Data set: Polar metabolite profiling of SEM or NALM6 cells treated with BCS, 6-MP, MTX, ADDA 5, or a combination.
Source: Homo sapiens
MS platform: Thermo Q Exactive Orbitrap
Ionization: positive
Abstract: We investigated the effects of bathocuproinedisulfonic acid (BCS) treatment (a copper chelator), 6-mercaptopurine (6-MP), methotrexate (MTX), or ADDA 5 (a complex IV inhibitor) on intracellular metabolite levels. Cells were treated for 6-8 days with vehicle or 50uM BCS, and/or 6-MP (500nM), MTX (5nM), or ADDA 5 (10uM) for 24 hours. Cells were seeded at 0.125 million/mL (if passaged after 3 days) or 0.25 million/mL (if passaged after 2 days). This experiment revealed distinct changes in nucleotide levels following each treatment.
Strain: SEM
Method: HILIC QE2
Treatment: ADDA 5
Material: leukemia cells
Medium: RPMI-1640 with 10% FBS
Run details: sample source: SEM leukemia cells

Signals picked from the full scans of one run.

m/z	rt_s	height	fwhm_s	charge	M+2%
774.597	158	5.4e5	6	-	-
124.075	158	2.2e5	10	-	-
124.101	158	1.8e5	19	-	-
104.090	158	1.7e5	18	-	-
72.068	160	8.5e5	25	-	-
124.123	160	5.0e5	33	-	-
150.027	160	1.6e5	16	-	-
162.090	160	1.6e5	30	-	-
109.063	161	1.7e5	15	-	-
135.080	161	1.7e5	27	-	-
100.087	162	1.0e6	22	-	-
167.112	162	1.9e5	56	-	-
115.050	164	1.7e6	6	-	-
294.054	164	1.5e6	22	1	-
124.082	164	1.5e6	24	-	-
87.055	164	1.4e6	15	-	-
119.081	164	1.4e6	4	-	-
115.087	164	1.2e6	15	-	-
117.066	164	7.8e5	6	-	-
836.613	164	7.4e5	4	-	-
86.084	164	6.9e5	4	-	-
431.036	164	6.1e5	6	-	-
120.068	164	5.7e5	7	-	-
283.092	164	5.6e5	10	-	-
813.682	164	5.5e5	9	-	-
229.070	164	5.4e5	13	-	-
75.055	164	5.0e5	15	-	-
99.068	164	4.9e5	4	-	-
225.087	164	4.9e5	27	-	-
298.096	164	4.3e5	10	-	-
524.097	164	4.0e5	31	-	-
195.135	164	2.6e5	16	-	-
87.399	164	2.5e5	10	-	-
86.073	164	2.3e5	7	-	-
141.113	164	2.1e5	40	-	-
135.079	164	2.0e5	45	-	-
421.135	164	2.0e5	33	-	-
287.123	164	1.9e5	18	-	-
166.117	164	1.8e5	18	-	-
800.613	164	1.7e5	18	-	-
126.074	164	1.7e5	13	-	-
88.021	164	1.7e5	13	-	-
701.557	164	1.5e5	9	-	-
133.061	164	1.4e5	12	-	-
263.125	164	1.4e5	22	-	-
95.060	165	9.6e5	10	-	-
170.045	165	7.2e5	15	-	-
218.103	165	1.6e5	9	-	-
233.151	167	3.9e5	7	-	-
205.120	167	2.3e5	22	-	-
174.089	167	1.6e5	10	-	-
214.090	167	1.5e5	33	-	-
124.064	168	1.5e6	15	-	-
150.128	168	1.7e5	83	-	-
425.074	168	1.3e5	15	-	-
225.098	170	1.3e5	9	-	-
124.074	171	2.2e5	15	-	-
124.124	173	4.7e5	6	-	-
99.068	173	4.6e5	4	-	-
149.095	173	4.1e5	10	-	-
124.102	173	2.8e5	25	-	-
126.087	173	1.8e5	12	-	-
299.087	174	2.9e5	21	-	-
84.508	174	2.8e5	7	-	-
124.071	174	2.3e5	22	-	-
506.086	174	2.0e5	12	-	-
180.065	174	2.0e5	12	-	-
87.399	174	1.5e5	19	-	-
232.108	174	1.5e5	15	-	-
104.071	176	3.2e5	21	-	-
208.155	176	2.0e5	33	-	-
206.066	176	2.0e5	21	-	-
245.114	176	1.8e5	15	-	-
171.076	176	1.5e5	16	-	-
111.055	177	7.1e5	18	-	-
113.107	177	4.6e5	27	-	-
96.044	177	2.5e5	12	-	-
88.022	177	1.6e5	37	-	-
239.149	179	5.9e5	10	-	-
134.081	179	5.8e5	7	-	-
188.055	179	5.7e5	9	-	-
244.190	179	5.6e5	12	-	-
100.112	179	5.3e5	10	-	-
170.118	179	4.9e5	7	-	-
253.104	179	3.7e5	34	-	-
278.113	179	3.0e5	24	-	-
130.086	179	2.4e5	58	-	-
210.087	179	2.3e5	13	-	-
179.027	179	2.3e5	16	-	-
110.060	179	2.2e5	43	-	-
355.005	179	1.7e5	15	-	-
270.102	179	1.7e5	13	-	-
150.027	179	1.5e5	31	-	-
227.066	180	1.5e6	18	1	-
417.020	180	1.4e6	13	-	-
243.097	180	8.3e5	15	-	-
325.102	180	7.6e5	16	1	-
296.131	180	4.8e5	22	-	-
276.195	180	4.8e5	13	-	-
196.060	180	4.7e5	13	-	-
